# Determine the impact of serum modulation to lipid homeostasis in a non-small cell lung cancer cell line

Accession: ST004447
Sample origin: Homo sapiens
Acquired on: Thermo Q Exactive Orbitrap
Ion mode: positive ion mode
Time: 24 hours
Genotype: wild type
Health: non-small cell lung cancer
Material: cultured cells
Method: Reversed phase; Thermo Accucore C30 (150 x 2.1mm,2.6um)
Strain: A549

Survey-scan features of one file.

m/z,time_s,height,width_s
299.061,3,1.4e5,39
519.241,17,1.0e6,2
341.099,17,9.9e5,2
389.250,17,7.0e5,2
413.120,17,5.1e5,2
387.234,17,4.5e5,3
535.215,17,3.8e5,2
661.245,17,3.5e5,2
529.225,17,3.0e5,5
271.114,17,2.8e5,2
329.192,17,2.4e5,2
261.087,17,2.3e5,36
343.208,17,2.1e5,2
821.376,17,2.0e5,2
324.201,17,2.0e5,16
441.172,17,1.9e5,4
283.069,17,1.8e5,37
343.136,17,1.7e5,2
331.208,17,1.6e5,3
584.290,17,1.5e5,2
469.167,17,1.4e5,2
596.327,17,1.4e5,2
343.172,17,1.3e5,2
345.130,17,1.2e5,26
622.306,101,4.8e5,14
525.273,101,1.1e5,21
321.173,102,9.9e5,30
303.143,102,1.9e5,22
382.279,102,1.4e5,17
442.337,103,3.7e5,11
440.321,103,2.9e5,24
500.378,105,5.1e5,10
498.363,105,2.7e5,14
556.405,105,2.6e5,11
672.488,105,1.7e5,15
558.421,106,7.0e5,14
297.082,107,1.8e5,28
616.462,108,6.3e5,14
614.446,108,2.2e5,13
371.101,108,2.1e5,27
